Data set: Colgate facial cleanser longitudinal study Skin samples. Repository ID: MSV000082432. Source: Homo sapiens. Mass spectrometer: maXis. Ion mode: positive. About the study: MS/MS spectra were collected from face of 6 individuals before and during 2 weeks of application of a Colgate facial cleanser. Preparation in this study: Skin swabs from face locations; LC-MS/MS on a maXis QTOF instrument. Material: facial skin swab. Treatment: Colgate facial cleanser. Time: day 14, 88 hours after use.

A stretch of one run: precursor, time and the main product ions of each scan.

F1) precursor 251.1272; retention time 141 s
large [>20%]: 189.1566 / 149.0927 / 153.1630 / 195.0969 / 98.9761 / 167.1119.

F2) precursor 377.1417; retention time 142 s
large [>20%]: 377.1417. medium [5-20%]: 319.1326 / 346.6822 / 333.1907 / 257.0989 / 136.0807 / 185.0886 / 293.1678 / 218.0937 / 235.1403 / 327.1886 / 359.2189 / 334.1526. small [<5%]: 321.1113 / 263.1442 / 320.1446 / 354.1698 / 355.1739.

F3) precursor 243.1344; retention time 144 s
large [>20%]: 243.1362 / 132.1024 / 197.1341 / 215.0557. medium [5-20%]: 207.1422 / 133.0620 / 215.0301 / 183.1463 / 183.0675. small [<5%]: 226.1166.

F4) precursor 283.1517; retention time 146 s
large [>20%]: 283.1505. medium [5-20%]: 243.2282 / 167.1457 / 265.1458 / 149.1396 / 248.2452 / 261.2416 / 263.1244 / 165.0895 / 223.2010 / 153.1254 / 187.1656 / 281.2491. small [<5%]: 133.0852 / 157.1257 / 213.1840.

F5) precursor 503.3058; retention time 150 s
large [>20%]: 503.3003 / 133.0882 / 177.1101 / 221.1419 / 285.0541 / 201.0856 / 287.1047 / 459.2701 / 132.0741 / 352.8262 / 273.0836 / 261.1429 / 104.0405 / 459.2091. medium [5-20%]: 263.0268 / 403.1290 / 469.2917 / 247.0858.

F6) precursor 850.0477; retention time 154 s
large [>20%]: 807.9984 / 850.0526. medium [5-20%]: 809.0139 / 675.9790 / 245.9339 / 247.9323 / 695.9839 / 268.0005 / 563.9645 / 451.9559 / 245.0022 / 810.0071 / 471.9541 / 583.9686 / 232.9197. small [<5%]: 111.0410 / 585.9849 / 276.9627.

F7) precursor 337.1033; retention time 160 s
large [>20%]: 277.1440 / 139.0508 / 335.2047 / 177.0954 / 300.1302 / 203.0977 / 293.1770 / 317.0545 / 315.1774 / 313.0284 / 221.0672 / 189.0784 / 83.0155 / 335.2629 / 205.1824 / 175.0405. medium [5-20%]: 333.9825 / 239.1211.

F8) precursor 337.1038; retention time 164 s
large [>20%]: 337.1038. medium [5-20%]: 258.2491 / 277.1428 / 91.0568 / 131.0895 / 269.0119 / 335.1636 / 166.0838 / 86.0963 / 299.1968 / 249.1125. small [<5%]: 201.0008 / 333.1971.

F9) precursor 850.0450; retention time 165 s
large [>20%]: 808.0047 / 850.0451 / 809.0038. medium [5-20%]: 319.9310 / 543.9665 / 810.0142 / 583.9635 / 226.9926 / 675.9706 / 523.9503 / 228.9098 / 297.9273 / 339.9396 / 281.1632. small [<5%]: 278.9770 / 255.0158 / 459.9929 / 258.9593.

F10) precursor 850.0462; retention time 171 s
large [>20%]: 808.0061 / 850.0479. medium [5-20%]: 675.9855 / 809.0029 / 695.9925 / 359.9445 / 523.9674 / 451.9494 / 563.9517 / 175.9880 / 319.9258 / 245.9324 / 718.2383. small [<5%]: 790.9619 / 213.0601 / 583.9920 / 255.0999 / 369.2119.

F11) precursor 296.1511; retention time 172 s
large [>20%]: 255.2292 / 257.2491 / 181.0506 / 177.1158 / 279.1387 / 133.0843 / 249.1513 / 257.3010 / 219.2008 / 167.0304 / 89.0611 / 203.1761 / 291.0713 / 279.1021 / 213.2120 / 222.1144 / 237.2283 / 248.8814.

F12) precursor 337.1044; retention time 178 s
large [>20%]: 337.1061. medium [5-20%]: 89.0571 / 335.1855 / 177.1094 / 189.0461 / 210.1152 / 244.1348 / 229.1536 / 213.1590 / 131.0706 / 133.0828 / 277.0999 / 159.0777 / 228.1661 / 319.0574 / 255.0512. small [<5%]: 171.1410 / 231.1088.

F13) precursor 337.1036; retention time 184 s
large [>20%]: 337.1019. medium [5-20%]: 335.1812 / 231.0801 / 280.0980 / 99.0415 / 306.2127 / 133.0834 / 238.0695 / 89.0605 / 281.0149 / 161.0592 / 177.0074 / 315.1295 / 235.1098 / 239.0871 / 247.0951 / 320.1838 / 301.2228.

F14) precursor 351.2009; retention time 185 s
large [>20%]: 89.0591 / 133.0828 / 283.1769 / 327.1618 / 349.1941 / 175.0957 / 177.1103 / 255.1459 / 117.0897. medium [5-20%]: 221.1355 / 209.1303 / 166.0865 / 188.1000 / 237.0271 / 310.0909 / 235.0978 / 251.0523 / 221.2535.

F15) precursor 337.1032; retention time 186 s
large [>20%]: 337.1076 / 335.1891. medium [5-20%]: 192.0211 / 271.0253 / 199.0701 / 277.2141 / 320.1879 / 137.1333 / 303.1967 / 211.0868 / 162.0753 / 123.1180 / 209.1173 / 183.0296 / 335.1418. small [<5%]: 182.1117 / 165.2163.

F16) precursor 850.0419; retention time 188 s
large [>20%]: 808.0007 / 850.0483 / 809.0015 / 563.9611. medium [5-20%]: 359.9509 / 675.9763 / 543.9622 / 523.9670 / 810.0109 / 132.0901 / 605.2120. small [<5%]: 391.9385 / 120.0821 / 295.1699 / 234.9741 / 328.2518 / 324.9288 / 247.9305.

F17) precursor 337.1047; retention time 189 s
large [>20%]: 337.1056 / 335.1825. medium [5-20%]: 279.1699 / 317.2161 / 86.0978. small [<5%]: 153.0054 / 256.9729 / 319.2844 / 319.1987 / 245.1337 / 251.0843 / 335.2556 / 245.0487 / 145.0466 / 333.1663 / 335.1413 / 327.1400 / 253.1934.

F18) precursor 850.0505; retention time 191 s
large [>20%]: 807.9980 / 850.0486. medium [5-20%]: 675.9841 / 808.9943 / 236.9638 / 317.9343 / 563.9702 / 524.9666 / 339.9457 / 232.9187 / 269.1608 / 429.1170. small [<5%]: 451.9435 / 256.9678 / 102.0580 / 330.8609 / 543.9640 / 523.9509.

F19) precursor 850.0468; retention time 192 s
large [>20%]: 808.0062 / 809.0097 / 850.0484 / 675.9863. medium [5-20%]: 227.9224 / 236.9654 / 620.0370 / 451.9532 / 696.0175 / 366.9555 / 523.9558 / 315.9891 / 364.2593 / 655.9903 / 272.8956 / 258.9683. small [<5%]: 455.9739 / 328.9619.

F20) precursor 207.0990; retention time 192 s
large [>20%]: 207.1023. medium [5-20%]: 189.1103 / 203.0556 / 191.1037 / 173.0914 / 185.0263 / 162.0101.

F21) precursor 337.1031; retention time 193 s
large [>20%]: 337.1035. medium [5-20%]: 335.1819 / 294.1801 / 315.1583 / 287.1523 / 199.0893 / 223.0809 / 276.2027. small [<5%]: 295.1827 / 139.0451 / 256.1208 / 295.1587 / 335.2458 / 169.0363 / 292.9754 / 295.0856 / 120.0809.

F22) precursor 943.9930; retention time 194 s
large [>20%]: 943.9891. medium [5-20%]: 205.1266 / 191.0759 / 597.2158 / 549.1451 / 552.1014 / 177.0546 / 629.6702 / 279.1612 / 474.0310 / 885.5372 / 513.8971 / 550.1484 / 387.1348 / 591.0034 / 255.1572 / 318.0993 / 566.9354.

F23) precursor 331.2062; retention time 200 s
large [>20%]: 331.2107. medium [5-20%]: 149.0633 / 210.0818 / 239.2379 / 316.1206 / 80.9431 / 159.0826 / 181.1189 / 167.0674 / 203.1022 / 272.1762 / 231.0925 / 308.0358 / 177.0905 / 261.1825 / 260.1086 / 297.1442. small [<5%]: 255.1451.

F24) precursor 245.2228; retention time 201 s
large [>20%]: 184.1701 / 227.1289 / 211.1720 / 245.2225 / 192.1096 / 163.1145 / 139.1473 / 199.0569 / 209.1067. medium [5-20%]: 159.0746 / 109.1037 / 182.1477 / 184.1295 / 185.1722. small [<5%]: 227.1668.

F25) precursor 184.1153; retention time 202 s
large [>20%]: 184.1175 / 159.9719 / 161.0992 / 160.9741 / 156.1378 / 166.0935 / 109.1013. medium [5-20%]: 141.9573 / 177.9843 / 167.1434. small [<5%]: 113.9654.

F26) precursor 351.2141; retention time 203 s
large [>20%]: 351.2119. medium [5-20%]: 333.1963 / 334.2065 / 239.1154 / 312.2159 / 306.1716 / 263.1277. small [<5%]: 327.1620 / 136.0755 / 103.0361 / 187.1308 / 237.0936 / 167.1093 / 207.1380 / 349.1631 / 303.1932 / 313.1550 / 252.0732.

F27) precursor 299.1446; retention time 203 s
large [>20%]: 299.1487 / 258.1778 / 260.0839 / 297.1651 / 93.0678 / 257.2421 / 247.1353 / 107.0841. medium [5-20%]: 81.0691 / 246.1838 / 237.2206 / 109.0919 / 113.1345 / 212.9140 / 281.1812 / 239.1266 / 283.1523 / 183.1026.

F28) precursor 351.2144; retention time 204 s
large [>20%]: 351.2121. medium [5-20%]: 349.1994 / 227.2050 / 235.0979 / 349.1633 / 328.1563 / 305.2124 / 345.2318 / 293.1748 / 167.1090 / 283.1441 / 333.2009 / 349.2761 / 168.1042 / 277.0996 / 311.1936 / 292.1246. small [<5%]: 163.1110.

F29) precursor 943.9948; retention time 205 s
large [>20%]: 943.9960. medium [5-20%]: 569.1978 / 183.1182 / 163.0835 / 439.2139 / 274.1532 / 504.1652 / 334.2468 / 147.0752 / 860.8906 / 413.2429 / 449.2908 / 344.0867 / 525.1835 / 715.3633 / 293.1770 / 332.1233 / 732.2049.

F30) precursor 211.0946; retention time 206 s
large [>20%]: 211.0939. medium [5-20%]: 123.0484 / 149.0650 / 153.0893. small [<5%]: 189.0386.

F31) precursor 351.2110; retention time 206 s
large [>20%]: 351.2134. medium [5-20%]: 235.0966 / 349.1997 / 167.0742 / 258.0378. small [<5%]: 306.1693 / 139.0714 / 194.0943 / 289.1279 / 191.1468 / 349.1611 / 285.1649 / 250.1149 / 309.8951 / 251.1207 / 260.8961 / 306.9955 / 317.2542.

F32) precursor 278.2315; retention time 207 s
large [>20%]: 278.2289. medium [5-20%]: 233.1233 / 139.0577 / 273.1522 / 232.1628 / 237.0764 / 218.9587 / 149.1307 / 131.0449 / 238.1686 / 197.1519 / 253.9558 / 151.0694 / 233.2193 / 255.0385 / 171.0810.

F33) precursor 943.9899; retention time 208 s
large [>20%]: 943.9958. medium [5-20%]: 356.0002 / 255.1696 / 539.2308 / 259.1701 / 371.2281 / 101.0630 / 415.1267 / 437.5048 / 219.1348 / 643.4443 / 345.0472 / 513.3071 / 453.1126 / 521.1741 / 241.1062 / 319.1295 / 712.4731.

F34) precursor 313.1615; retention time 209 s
large [>20%]: 149.0575 / 311.2571 / 251.0556 / 98.9789 / 167.0766 / 149.0207 / 133.0856 / 277.1761 / 190.1104 / 289.0804 / 293.2158 / 157.0857 / 251.1172 / 191.1428 / 311.1759 / 295.2179. medium [5-20%]: 296.1174 / 293.1602.

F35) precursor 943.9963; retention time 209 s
large [>20%]: 943.9919. medium [5-20%]: 307.1501 / 439.2481 / 473.1483 / 257.1397 / 399.0555 / 705.2447 / 173.0753 / 906.4180 / 911.5525 / 417.1563 / 207.0623 / 244.1542 / 417.2626 / 930.5851 / 285.1463 / 229.1029 / 390.9469.

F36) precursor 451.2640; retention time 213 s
large [>20%]: 451.2584 / 449.2241. medium [5-20%]: 311.1261 / 432.2615 / 228.2261 / 139.0477 / 99.0417 / 323.1891 / 239.0895 / 253.1455 / 197.0732 / 279.1801 / 323.1441 / 449.3830 / 180.1159 / 359.2527 / 296.2171 / 313.1715.

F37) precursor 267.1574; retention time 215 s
large [>20%]: 249.1875 / 209.0732 / 250.1462 / 85.0642 / 249.1419 / 231.2199 / 220.0541 / 137.0976 / 248.1559 / 181.1133 / 247.1662 / 265.1962.

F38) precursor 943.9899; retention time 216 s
large [>20%]: 943.9966. medium [5-20%]: 137.0614 / 647.3930 / 167.0728 / 287.0548 / 778.4227 / 195.0690 / 237.1507 / 265.1459 / 349.2059 / 327.1201 / 304.2097 / 375.1350 / 251.1959 / 389.2459 / 394.1936 / 386.1928 / 203.1072.

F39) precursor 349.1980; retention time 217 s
large [>20%]: 349.1989 / 347.1490 / 160.1324 / 347.1809. medium [5-20%]: 127.0313 / 313.1646 / 173.0174 / 186.9275 / 333.1964 / 133.0274 / 147.1161 / 153.0903 / 193.1174 / 129.0602 / 263.1644 / 325.1367 / 327.1601 / 347.2584.

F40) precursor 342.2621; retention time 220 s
large [>20%]: 224.1341 / 177.1306 / 168.0601 / 268.2305 / 281.1434 / 187.0756 / 198.1803 / 209.0434 / 238.1837 / 280.1915 / 283.0100 / 285.2059 / 320.0822 / 340.2582 / 282.2034 / 319.0265 / 283.0959 / 229.1500.

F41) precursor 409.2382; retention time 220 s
large [>20%]: 215.1286 / 251.1270 / 407.2068 / 391.2241 / 194.1137 / 233.1210 / 259.1595 / 205.1582 / 263.1342. medium [5-20%]: 291.0823 / 392.2304 / 276.0882 / 303.1912 / 349.1999 / 392.2502 / 165.0885 / 216.9963 / 324.1694.

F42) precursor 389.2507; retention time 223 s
large [>20%]: 389.2512. medium [5-20%]: 387.2070 / 167.1421 / 373.1789 / 272.1478 / 107.0822 / 245.1384 / 234.0876 / 145.0961 / 352.2382 / 313.1096 / 311.2165 / 176.0464 / 219.0273 / 219.1355 / 336.2174 / 285.1050 / 169.1242.

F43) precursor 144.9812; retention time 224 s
large [>20%]: 121.9672 / 144.9830 / 84.9598. medium [5-20%]: 123.9660 / 119.9626 / 122.9615 / 121.9972.

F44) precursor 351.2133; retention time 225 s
large [>20%]: 351.2168. medium [5-20%]: 349.1996 / 257.1937. small [<5%]: 217.0847 / 109.1044 / 151.0355 / 333.2325 / 166.1751 / 333.2117 / 227.1433 / 184.0722 / 329.0004 / 349.3134 / 313.1979 / 223.1155 / 236.0658 / 261.1427 / 305.1389.

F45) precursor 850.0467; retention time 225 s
large [>20%]: 807.9977 / 850.0458 / 675.9750. medium [5-20%]: 808.9866 / 543.9614 / 320.9146 / 207.0569 / 264.9915 / 339.1278 / 200.1471 / 299.9235 / 175.1084 / 250.9129 / 220.1435 / 354.1245 / 97.0651 / 409.9510 / 619.0974.

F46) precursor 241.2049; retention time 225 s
large [>20%]: 241.2026 / 123.1188. medium [5-20%]: 85.0993 / 98.0691 / 149.1339 / 209.1500 / 169.1086 / 224.1676.

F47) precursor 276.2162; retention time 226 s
large [>20%]: 276.2174 / 130.0511. medium [5-20%]: 165.0497 / 161.0951 / 259.1757 / 255.1291 / 255.0969 / 171.1109 / 213.1390 / 229.9946 / 173.1324 / 235.1786 / 163.1511 / 233.9805 / 273.1268 / 241.1474 / 257.1845.

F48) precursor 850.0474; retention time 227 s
large [>20%]: 807.9982 / 850.0483. medium [5-20%]: 809.0038 / 675.9808 / 451.9550 / 141.0892. small [<5%]: 229.1226 / 338.9360 / 810.0163 / 332.1218 / 441.2738 / 121.1014 / 201.1241 / 695.9841 / 251.0726 / 451.2613 / 563.9586 / 320.9150.

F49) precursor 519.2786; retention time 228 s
large [>20%]: 519.2737 / 133.0864 / 177.1124. medium [5-20%]: 89.0587 / 309.1887 / 225.0788 / 480.5318 / 120.0756 / 268.1812 / 359.2263 / 100.1105 / 211.0974 / 232.1316 / 438.0428 / 229.0550 / 310.1999 / 467.0816 / 276.1333.

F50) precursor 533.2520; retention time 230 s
large [>20%]: 133.0872 / 177.1122 / 129.0878 / 87.0439 / 89.0524. medium [5-20%]: 351.2217 / 175.0923 / 457.2676 / 312.1982 / 221.1362 / 219.1195 / 295.1541 / 358.0886 / 499.3091 / 476.2499 / 293.1759 / 321.2004 / 307.0860.

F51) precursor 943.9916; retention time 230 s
large [>20%]: 943.9882. medium [5-20%]: 173.0938 / 291.1538 / 213.1091 / 306.2097 / 396.0522 / 380.9962 / 682.2452 / 657.3423 / 209.1456 / 243.1479 / 351.1810 / 229.0793 / 353.0159 / 362.7222 / 300.0689 / 233.0810 / 460.2738.

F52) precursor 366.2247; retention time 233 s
large [>20%]: 366.2221 / 183.0991. medium [5-20%]: 335.1818 / 257.1751 / 165.0904 / 266.2560 / 291.1144 / 347.2230 / 267.1655 / 314.2287 / 99.0365 / 270.2091 / 177.0371 / 349.2237 / 343.0570 / 364.2511. small [<5%]: 212.0414.

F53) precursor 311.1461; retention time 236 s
large [>20%]: 311.1444 / 251.1630 / 235.2052. medium [5-20%]: 289.2688 / 99.0810 / 162.0553 / 125.0903 / 249.1299 / 251.0677 / 135.1167 / 153.1664 / 194.1699 / 173.1223 / 179.0742 / 309.2085 / 127.0734 / 275.1992 / 295.1874.

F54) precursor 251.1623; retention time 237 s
large [>20%]: 251.1602. medium [5-20%]: 176.0606 / 117.0944 / 163.0819 / 113.0218 / 235.0887 / 233.1507 / 245.1101 / 163.1188 / 123.0816.

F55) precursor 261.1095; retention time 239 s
large [>20%]: 261.1090 / 145.0965 / 231.1376. medium [5-20%]: 125.0584 / 227.1217.

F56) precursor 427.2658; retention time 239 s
large [>20%]: 427.2652. medium [5-20%]: 325.2149 / 367.1786 / 217.1651 / 99.9879 / 425.2485 / 383.1577 / 305.1032 / 389.2689 / 161.0573 / 154.0965 / 425.2173 / 198.0899 / 161.0987 / 391.2543 / 425.1968 / 207.1380 / 280.2003.

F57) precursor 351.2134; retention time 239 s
large [>20%]: 349.1988 / 227.0178 / 165.1317 / 159.9619 / 251.1272 / 192.1376 / 219.0149 / 266.1401 / 223.1331 / 349.0648 / 316.1974 / 215.1360 / 285.1813 / 314.2585 / 349.1598 / 311.1963. medium [5-20%]: 289.1674 / 272.2050.

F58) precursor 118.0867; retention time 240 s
large [>20%]: 118.0869 / 118.0330. medium [5-20%]: 117.9322.

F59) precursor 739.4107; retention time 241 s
large [>20%]: 739.4052 / 333.2201. medium [5-20%]: 157.1032 / 250.1887 / 172.1258 / 99.0426 / 101.0595 / 211.1317 / 246.1149 / 317.1704 / 486.2357 / 107.0913 / 253.1582 / 199.1520 / 111.0762 / 312.9962 / 299.0653 / 404.0486.

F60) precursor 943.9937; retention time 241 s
large [>20%]: 943.9897. medium [5-20%]: 263.1603 / 219.1155 / 343.3021 / 171.1128 / 337.2533 / 187.0854 / 225.1095 / 297.1373 / 309.0673 / 343.1183 / 302.1611 / 245.1537 / 630.1598 / 416.1750 / 197.0800 / 313.1043 / 659.4039.

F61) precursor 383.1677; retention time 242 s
large [>20%]: 383.1633 / 365.2018 / 99.0366 / 226.1790. medium [5-20%]: 168.0790 / 189.1125 / 273.1129 / 281.0954 / 216.1295 / 337.1848 / 381.3086 / 126.1000 / 89.0582 / 184.0655 / 179.0675 / 327.1281 / 360.1826 / 313.2068.

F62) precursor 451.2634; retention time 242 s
large [>20%]: 451.2631. medium [5-20%]: 449.2287 / 449.2642 / 139.0484 / 393.2241 / 391.2285 / 435.3016 / 115.0768 / 417.1791 / 256.1933 / 313.2061 / 135.1109 / 337.2107 / 433.2411 / 431.2313 / 291.1546 / 335.1737 / 338.2637.

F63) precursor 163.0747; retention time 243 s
large [>20%]: 163.0740 / 105.0341.

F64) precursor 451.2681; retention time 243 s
large [>20%]: 451.2723 / 335.1839 / 449.2547. medium [5-20%]: 125.0927 / 141.0860 / 201.0687 / 449.2125 / 449.3141 / 237.1089 / 353.0113 / 229.1146 / 414.2197 / 432.2848 / 223.1303 / 389.2461 / 413.2557 / 257.1113 / 431.0022.

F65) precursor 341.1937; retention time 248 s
large [>20%]: 341.1930. medium [5-20%]: 264.1303 / 245.1190 / 217.1218 / 182.9705 / 125.0961 / 339.2763 / 307.1751 / 257.2389 / 251.1040 / 339.1724 / 277.0334 / 175.1083 / 311.0548 / 200.1207 / 312.0459 / 335.2099 / 163.0605.

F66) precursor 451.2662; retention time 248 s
large [>20%]: 451.2679 / 295.0873 / 449.2565 / 335.1851 / 206.1330 / 193.1240 / 369.1915 / 306.2020 / 315.1509 / 349.2005 / 123.0413 / 394.2220 / 184.0618 / 310.1666 / 393.2900. medium [5-20%]: 433.2363 / 181.0817 / 428.9996.

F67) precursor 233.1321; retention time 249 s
large [>20%]: 233.1352. medium [5-20%]: 203.0803 / 91.0505 / 204.1020 / 192.0888 / 191.0838 / 206.1033 / 217.1055. small [<5%]: 117.0632.

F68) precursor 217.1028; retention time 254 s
large [>20%]: 217.1031 / 173.1169 / 199.1319 / 125.0944. medium [5-20%]: 95.0868.

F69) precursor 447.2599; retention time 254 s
large [>20%]: 447.2608. medium [5-20%]: 223.1013 / 199.1707 / 373.2755 / 229.2074 / 360.0735 / 253.1443 / 143.1131 / 431.1584 / 393.2644 / 265.0735 / 215.1194 / 267.1937 / 321.1759 / 171.0983 / 387.0966 / 423.2378 / 227.1293.

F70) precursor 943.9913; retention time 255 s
large [>20%]: 943.9924. medium [5-20%]: 442.2057 / 201.1236 / 505.2058 / 107.0472 / 160.0553 / 427.2118 / 892.8164 / 219.1366 / 273.0711 / 289.1717 / 229.1527 / 229.1267 / 209.1199 / 347.1744 / 227.1880 / 247.1311 / 140.0833.

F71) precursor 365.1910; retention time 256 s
large [>20%]: 365.1902 / 124.0507 / 363.2054 / 319.1578 / 290.2129 / 326.1092 / 349.1994 / 348.2237 / 350.1358 / 301.1638 / 349.2268 / 255.2221 / 337.2116 / 338.2036 / 347.2126 / 175.1290 / 337.1710. medium [5-20%]: 197.0457.

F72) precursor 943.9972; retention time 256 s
large [>20%]: 943.9927 / 209.0795. medium [5-20%]: 240.0828 / 251.0985 / 315.1262 / 217.1085 / 634.2090 / 164.0769 / 186.0985 / 202.0859 / 226.1447 / 229.1563 / 235.0900 / 738.2401 / 276.1496 / 603.1980 / 908.2993 / 185.1378.

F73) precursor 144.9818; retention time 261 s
large [>20%]: 144.9805 / 121.9649. medium [5-20%]: 132.9606 / 131.9591 / 123.9631.

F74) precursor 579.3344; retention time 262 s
large [>20%]: 579.3322. medium [5-20%]: 577.3306 / 177.1198 / 194.1331 / 123.0439 / 203.0695 / 297.1700 / 179.1021 / 283.1735 / 133.0880 / 185.0567 / 428.1823 / 445.1202 / 107.0668 / 220.1213 / 183.1248 / 295.1589 / 99.0469.
